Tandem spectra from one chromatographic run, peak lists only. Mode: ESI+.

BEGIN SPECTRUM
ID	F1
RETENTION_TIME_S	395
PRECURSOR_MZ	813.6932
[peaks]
[165.0147,13]
[184.0737,100]
[185.0708,19]
[208.0003,11]
[318.1372,8]
[322.9775,11]
[336.9800,13]
[364.9153,13]
[387.8120,12]
[461.2585,9]
[465.1903,10]
[468.8676,9]
[490.9445,10]
[495.3633,12]
[521.6832,8]
[551.5005,9]
[588.0076,9]
[627.5157,8]
[634.0959,12]
[662.6470,10]
[667.0242,9]
[694.0716,12]
[695.8481,9]
[726.4974,9]
[735.6560,9]
[757.5775,10]
[760.5239,8]
[793.6537,11]
END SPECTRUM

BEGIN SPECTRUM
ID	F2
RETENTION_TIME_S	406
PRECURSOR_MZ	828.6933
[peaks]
[117.0886,8]
[121.0977,9]
[156.0765,9]
[183.9718,9]
[184.0738,100]
[185.1384,7]
[233.1665,10]
[265.2687,8]
[291.2181,7]
[326.9226,9]
[355.0190,9]
[428.9583,7]
[506.7182,7]
[547.2557,7]
[548.7122,10]
[551.5026,8]
[552.5231,7]
[618.6146,9]
[619.6251,8]
[630.6100,12]
[637.1678,7]
[646.6159,8]
[648.6151,8]
[650.6418,8]
[674.6387,10]
[741.5118,10]
[776.0724,9]
[811.6976,8]
END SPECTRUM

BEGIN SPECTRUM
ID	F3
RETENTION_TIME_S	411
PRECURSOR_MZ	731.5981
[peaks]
[88.9461,10]
[135.1187,9]
[140.0712,9]
[168.0029,9]
[173.1197,9]
[184.0711,100]
[186.0699,13]
[187.1561,12]
[191.0816,10]
[204.0813,10]
[225.8816,11]
[227.0692,12]
[264.2659,11]
[269.1745,9]
[311.2500,12]
[311.9062,10]
[339.1581,10]
[425.1295,10]
[519.2656,11]
[550.7859,8]
[552.5274,11]
[579.2859,12]
[583.2542,9]
[588.5374,9]
[594.5178,11]
[613.3248,11]
[632.5695,9]
[726.6039,10]
END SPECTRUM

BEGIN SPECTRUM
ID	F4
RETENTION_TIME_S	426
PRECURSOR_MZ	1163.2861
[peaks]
[129.9900,13]
[135.9402,9]
[176.0667,9]
[189.8635,10]
[204.0869,8]
[222.1121,12]
[242.2828,100]
[243.1141,8]
[243.2893,49]
[281.8871,7]
[386.9391,7]
[421.2365,8]
[423.8189,7]
[512.2051,8]
[536.4877,10]
[549.0191,8]
[569.2111,7]
[578.5588,9]
[779.5867,8]
[783.5657,8]
[810.5930,9]
[843.5543,9]
[922.0104,13]
[922.9885,14]
[989.8330,7]
[1042.3452,8]
[1058.7295,8]
[1107.8683,7]
END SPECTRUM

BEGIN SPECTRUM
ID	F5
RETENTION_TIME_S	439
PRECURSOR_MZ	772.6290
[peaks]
[86.1027,12]
[163.0569,12]
[179.0123,11]
[181.1945,10]
[183.9772,10]
[184.0734,100]
[184.1094,10]
[185.0790,12]
[189.1112,9]
[246.1800,12]
[261.0284,13]
[264.2709,25]
[265.2786,14]
[308.2835,12]
[312.0785,11]
[313.2939,11]
[396.8997,12]
[483.3586,9]
[546.5586,11]
[574.5546,13]
[592.5728,22]
[606.8247,12]
[627.5207,10]
[628.5282,19]
[633.5722,15]
[647.2886,10]
[723.5001,10]
[772.6376,14]
END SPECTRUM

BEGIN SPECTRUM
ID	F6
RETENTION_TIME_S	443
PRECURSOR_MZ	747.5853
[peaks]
[95.0836,31]
[97.0260,16]
[109.0971,14]
[126.0608,18]
[153.1327,18]
[169.0662,14]
[184.0723,100]
[195.0092,15]
[221.1564,12]
[265.0778,13]
[267.2636,13]
[301.1458,12]
[309.9400,12]
[338.2657,12]
[340.3106,19]
[430.9121,15]
[482.3287,12]
[485.3271,13]
[499.6595,15]
[504.9434,16]
[603.5474,24]
[605.2390,14]
[606.5508,28]
[619.0491,11]
[620.0981,12]
[630.6317,13]
[633.5153,12]
[745.5952,12]
END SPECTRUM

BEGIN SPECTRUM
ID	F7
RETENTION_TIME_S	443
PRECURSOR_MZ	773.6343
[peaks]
[95.0739,9]
[124.0114,10]
[138.0507,10]
[138.1348,10]
[140.0652,11]
[147.0808,9]
[184.0722,100]
[185.0329,10]
[185.0749,12]
[215.2048,11]
[252.2679,10]
[253.2698,10]
[264.2672,23]
[265.2720,19]
[283.2775,10]
[316.9221,9]
[328.3367,10]
[353.2680,9]
[406.2206,9]
[562.5629,13]
[574.5576,16]
[575.5550,11]
[592.5667,11]
[629.5289,11]
[634.5800,14]
[700.4543,12]
[719.0475,9]
[758.5898,10]
END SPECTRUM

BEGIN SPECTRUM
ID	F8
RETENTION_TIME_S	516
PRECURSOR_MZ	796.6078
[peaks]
[64.9599,12]
[106.0703,12]
[125.0562,10]
[137.1273,12]
[148.0032,13]
[149.9929,11]
[157.1213,11]
[183.8262,10]
[184.0743,100]
[184.1051,12]
[185.0825,13]
[186.0795,11]
[198.0440,11]
[204.0871,11]
[255.1048,11]
[383.0236,12]
[443.3050,11]
[580.9574,12]
[603.5345,21]
[613.4755,19]
[615.4731,11]
[655.5719,12]
[661.6238,11]
[699.6023,11]
[737.4572,24]
[794.5349,12]
[794.6079,24]
[796.6187,13]
END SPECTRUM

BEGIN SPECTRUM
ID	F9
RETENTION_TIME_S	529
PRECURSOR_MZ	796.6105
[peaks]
[86.0954,8]
[104.1120,10]
[146.9839,9]
[150.9342,9]
[184.0730,100]
[186.0798,8]
[228.1911,9]
[248.2585,8]
[282.2781,9]
[339.2855,9]
[360.3199,9]
[519.2661,9]
[605.5474,9]
[607.5644,8]
[613.4684,11]
[634.5817,8]
[651.5694,8]
[653.5464,8]
[722.3403,10]
[733.4903,10]
[734.4999,8]
[734.5582,8]
[735.5135,11]
[737.4719,9]
[738.4516,8]
[745.5287,8]
[794.5988,11]
[796.6223,10]
END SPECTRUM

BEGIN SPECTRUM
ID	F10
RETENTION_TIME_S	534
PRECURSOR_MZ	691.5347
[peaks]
[89.0606,13]
[124.9999,13]
[140.0619,12]
[164.1145,11]
[175.1343,9]
[184.0733,100]
[185.0723,14]
[186.0781,13]
[253.1558,15]
[259.1721,14]
[299.1929,9]
[308.3008,10]
[312.2840,10]
[325.1566,9]
[458.9855,13]
[467.7961,9]
[520.5031,10]
[548.4828,10]
[550.5192,38]
[550.5949,10]
[551.5185,35]
[552.5396,25]
[553.5427,12]
[576.5098,11]
[578.5090,10]
[664.4542,13]
[689.4338,10]
[689.6686,10]
END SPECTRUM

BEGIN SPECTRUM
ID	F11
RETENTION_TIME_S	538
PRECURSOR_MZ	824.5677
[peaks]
[118.0805,11]
[125.1319,11]
[162.9528,10]
[184.0366,9]
[184.0727,100]
[204.0802,11]
[205.1364,9]
[223.0555,11]
[252.2648,11]
[259.0826,11]
[264.2656,20]
[286.0008,9]
[305.9842,11]
[339.2851,9]
[566.4880,9]
[573.4745,9]
[618.7081,10]
[630.6201,16]
[641.5184,9]
[643.5667,15]
[756.5510,10]
[762.6006,13]
[763.5292,9]
[764.6038,14]
[766.4952,26]
[810.6878,12]
[811.6696,11]
[824.5717,12]
END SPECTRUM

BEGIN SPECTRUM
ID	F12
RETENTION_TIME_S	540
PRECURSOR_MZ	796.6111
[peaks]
[125.0029,13]
[136.1189,9]
[146.9778,16]
[162.9559,9]
[179.1027,10]
[184.0717,100]
[186.0782,8]
[195.0044,13]
[204.0928,9]
[349.3004,11]
[422.3392,10]
[592.5037,10]
[605.5570,11]
[613.4777,14]
[614.4863,10]
[615.5029,9]
[654.6006,10]
[682.4742,10]
[686.4622,9]
[727.5888,11]
[736.5005,9]
[737.4792,10]
[737.5003,15]
[738.4719,20]
[739.4769,9]
[740.4677,10]
[792.5914,19]
[794.6012,21]
END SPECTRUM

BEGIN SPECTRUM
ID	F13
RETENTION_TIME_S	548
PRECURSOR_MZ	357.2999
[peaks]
[86.0957,31]
[96.0786,15]
[98.9940,17]
[123.1142,11]
[124.0867,14]
[125.0009,19]
[143.1227,13]
[157.0914,10]
[162.9096,15]
[163.1152,16]
[184.0712,100]
[185.0816,16]
[191.0213,15]
[213.1393,14]
[251.2744,12]
[264.2693,68]
[265.2708,35]
[266.2798,10]
[279.2834,11]
[286.1620,14]
[294.1292,9]
[299.1655,11]
[310.3251,14]
[313.1821,13]
[314.1185,10]
[338.1669,17]
[340.2599,17]
[355.2803,11]
END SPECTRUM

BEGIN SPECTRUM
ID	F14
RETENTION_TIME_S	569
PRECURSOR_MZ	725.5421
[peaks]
[81.0672,11]
[109.1013,9]
[117.0890,14]
[146.9793,15]
[164.0026,9]
[175.1321,9]
[184.0735,100]
[185.0771,22]
[186.0759,15]
[190.1597,9]
[205.1991,10]
[240.2281,12]
[279.2537,9]
[309.2931,11]
[337.2729,13]
[339.2873,14]
[340.2980,10]
[361.2786,19]
[394.6693,9]
[453.3520,15]
[537.4880,10]
[544.5762,9]
[545.4556,24]
[584.5422,10]
[585.5275,14]
[627.5230,10]
[679.4767,12]
[725.5395,9]
END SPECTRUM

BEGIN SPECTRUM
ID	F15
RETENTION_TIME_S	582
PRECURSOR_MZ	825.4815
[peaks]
[95.0797,7]
[124.9970,11]
[146.9844,10]
[184.0726,100]
[247.2398,7]
[264.2655,10]
[268.0026,7]
[303.9846,9]
[305.9793,48]
[306.0239,12]
[306.9782,10]
[307.9844,12]
[385.3778,8]
[478.5587,7]
[618.6342,9]
[620.6565,8]
[630.6165,15]
[639.5018,9]
[648.6252,9]
[698.4828,7]
[708.5321,10]
[756.5526,9]
[757.5439,7]
[766.5859,9]
[769.4802,8]
[810.6760,9]
[823.6646,9]
[825.4798,18]
END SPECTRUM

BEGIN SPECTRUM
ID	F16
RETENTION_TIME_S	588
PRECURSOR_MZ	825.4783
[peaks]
[123.1097,9]
[129.0783,7]
[135.1239,9]
[165.1116,8]
[184.0741,100]
[185.0750,9]
[264.2692,36]
[266.2732,8]
[285.0029,8]
[288.9813,8]
[305.9800,73]
[306.9751,13]
[307.0523,8]
[307.9761,14]
[310.0027,8]
[551.5076,12]
[602.5811,8]
[619.6356,9]
[630.6189,22]
[631.6189,9]
[648.6323,9]
[649.6395,11]
[687.6165,10]
[707.5424,11]
[756.5383,10]
[810.6779,10]
[823.5622,8]
[825.4882,13]
END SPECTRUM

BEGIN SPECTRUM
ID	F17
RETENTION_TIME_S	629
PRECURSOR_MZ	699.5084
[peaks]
[87.0386,4]
[97.0632,4]
[117.0900,4]
[157.0964,4]
[157.1229,12]
[173.1277,4]
[175.1320,11]
[177.1151,4]
[183.8775,4]
[184.0729,100]
[185.0778,5]
[186.1270,4]
[215.1642,4]
[235.1591,9]
[255.1525,4]
[261.1730,4]
[263.2556,4]
[287.6942,4]
[308.2032,4]
[331.2479,5]
[337.2704,6]
[339.2863,5]
[429.2632,4]
[435.3015,4]
[441.3276,4]
[561.5263,5]
[685.4886,4]
[685.5875,4]
END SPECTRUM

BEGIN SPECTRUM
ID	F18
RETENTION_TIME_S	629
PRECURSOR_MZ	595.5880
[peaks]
[83.0878,19]
[109.0597,13]
[119.0828,17]
[143.1513,13]
[164.1044,16]
[168.1061,13]
[173.0937,11]
[184.8816,14]
[226.2434,12]
[255.2763,15]
[256.2682,14]
[265.2688,10]
[267.1857,12]
[269.3052,10]
[282.2714,12]
[293.1891,13]
[309.3293,12]
[310.1536,11]
[310.3105,100]
[311.3141,24]
[312.2865,18]
[313.1681,11]
[327.3391,18]
[377.0018,12]
[503.5374,10]
[526.5344,10]
[579.3870,14]
[591.5654,10]
END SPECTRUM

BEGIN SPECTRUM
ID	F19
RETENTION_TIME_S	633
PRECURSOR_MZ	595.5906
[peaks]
[179.0896,16]
[193.1568,13]
[212.2322,14]
[221.1686,15]
[254.2518,19]
[254.2851,11]
[255.2862,13]
[263.1979,13]
[264.2891,15]
[265.2724,13]
[268.3017,11]
[282.2857,11]
[282.3218,11]
[283.2578,12]
[283.2812,18]
[293.1316,12]
[308.1129,15]
[309.3235,12]
[310.3108,100]
[310.3648,12]
[312.3177,11]
[324.3690,12]
[340.3570,13]
[537.2526,13]
[551.3005,13]
[577.5231,16]
[593.4936,29]
[593.5434,15]
END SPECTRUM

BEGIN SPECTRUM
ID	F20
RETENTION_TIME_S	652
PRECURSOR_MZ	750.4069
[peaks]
[71.8888,3]
[87.0424,3]
[116.0845,4]
[117.0912,3]
[164.0078,3]
[165.0123,3]
[174.1521,3]
[175.1320,3]
[184.0741,25]
[185.0710,3]
[193.1899,3]
[200.1225,3]
[203.1343,5]
[269.2794,4]
[337.2760,3]
[389.3916,4]
[575.5184,3]
[587.6708,3]
[621.5253,3]
[707.2953,3]
[709.3794,100]
[709.5122,3]
[710.3879,64]
[711.3801,39]
[712.3745,18]
[712.5217,3]
[748.6286,3]
[750.3995,6]
END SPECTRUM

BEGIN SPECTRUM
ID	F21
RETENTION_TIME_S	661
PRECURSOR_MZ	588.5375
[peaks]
[115.9601,13]
[132.9829,9]
[135.0055,12]
[148.0394,8]
[186.1187,18]
[202.8677,11]
[216.9198,14]
[242.2811,8]
[251.1671,16]
[257.2267,9]
[268.3239,6]
[284.8083,7]
[321.1328,10]
[383.1828,10]
[425.4452,15]
[480.6654,8]
[482.4146,8]
[491.8297,6]
[499.4814,6]
[527.3279,10]
[529.1646,5]
[558.5527,12]
[571.5612,7]
[579.3386,5]
[586.5811,6]
[588.5390,100]
END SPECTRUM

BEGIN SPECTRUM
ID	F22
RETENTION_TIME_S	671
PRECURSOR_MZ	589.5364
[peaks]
[104.0045,9]
[165.1349,9]
[184.8871,7]
[194.1276,8]
[252.2634,6]
[262.2510,8]
[264.2680,21]
[280.2712,6]
[281.2438,7]
[286.9160,8]
[297.2777,6]
[309.3281,7]
[310.3131,6]
[310.3498,8]
[310.9630,7]
[313.2808,6]
[349.9214,9]
[373.6785,8]
[382.3628,6]
[384.3087,8]
[399.2081,8]
[404.9759,10]
[548.0051,7]
[559.5170,9]
[571.4670,6]
[574.5504,6]
[581.8925,6]
[587.5481,100]
END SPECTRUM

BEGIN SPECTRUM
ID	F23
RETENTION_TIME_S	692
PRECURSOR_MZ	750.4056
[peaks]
[87.0461,9]
[101.0597,10]
[129.8769,8]
[164.0052,9]
[177.1660,9]
[184.0752,27]
[205.1251,8]
[267.0526,8]
[291.2116,8]
[364.2512,9]
[387.2754,9]
[453.3653,9]
[489.2988,8]
[493.2686,8]
[574.5266,8]
[591.4981,8]
[614.5570,10]
[622.0058,8]
[707.5028,9]
[709.3798,100]
[710.3796,76]
[710.4729,11]
[711.3787,62]
[712.3853,23]
[713.3836,15]
[746.5063,15]
[747.5132,10]
[747.5723,8]
END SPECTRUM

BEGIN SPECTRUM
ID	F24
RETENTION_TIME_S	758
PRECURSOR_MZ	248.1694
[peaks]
[107.0559,15]
[108.0676,5]
[124.0868,100]
[131.0576,6]
[135.0935,10]
[148.0863,27]
[149.0693,9]
[150.0685,8]
[150.1123,12]
[164.1146,6]
[165.1103,16]
[171.0780,7]
[207.1429,8]
[216.0923,12]
END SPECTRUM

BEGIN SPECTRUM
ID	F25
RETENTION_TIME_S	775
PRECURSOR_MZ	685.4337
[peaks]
[86.0952,4]
[117.0908,3]
[125.1027,3]
[133.0836,4]
[135.1140,4]
[177.1126,6]
[282.2802,4]
[327.2492,4]
[337.2348,4]
[409.1579,4]
[496.2703,4]
[526.5105,3]
[551.3193,6]
[552.3323,3]
[553.3257,19]
[558.3219,4]
[608.4037,12]
[610.3852,5]
[610.4819,4]
[617.5096,26]
[618.5098,10]
[619.0183,3]
[619.5124,3]
[664.4644,6]
[665.4620,9]
[670.6162,4]
[673.5588,4]
[685.4373,100]
END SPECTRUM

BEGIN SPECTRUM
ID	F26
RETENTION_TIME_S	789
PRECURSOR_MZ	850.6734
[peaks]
[60.0895,35]
[87.1148,25]
[102.0715,29]
[137.0925,35]
[146.9765,27]
[147.0255,25]
[164.0052,31]
[170.1900,30]
[173.1200,25]
[184.0711,72]
[190.1105,27]
[207.9920,30]
[239.2771,35]
[523.4788,27]
[577.5153,26]
[668.6120,28]
[670.6387,35]
[714.5351,28]
[723.4930,26]
[780.5369,100]
[780.5726,28]
[781.5496,36]
[783.5615,31]
[790.5468,35]
[792.5883,32]
[794.5942,52]
[807.9923,28]
[850.6748,99]
END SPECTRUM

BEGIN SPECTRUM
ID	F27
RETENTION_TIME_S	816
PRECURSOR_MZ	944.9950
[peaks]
[63.0040,31]
[158.9629,30]
[175.0369,25]
[186.0726,32]
[216.8436,30]
[228.9542,36]
[284.8317,24]
[318.9351,30]
[471.2373,49]
[476.9159,25]
[508.8185,24]
[525.6993,22]
[608.7401,26]
[613.3344,31]
[624.7245,23]
[628.7803,32]
[656.8561,26]
[667.2852,27]
[669.5054,26]
[674.8755,22]
[710.6865,32]
[720.5774,35]
[766.5430,26]
[810.6495,25]
[818.5982,25]
[847.5079,31]
[914.8416,26]
[944.9923,100]
END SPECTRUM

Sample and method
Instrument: maXis
Run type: blank
Study: 3D WinCF Tubes
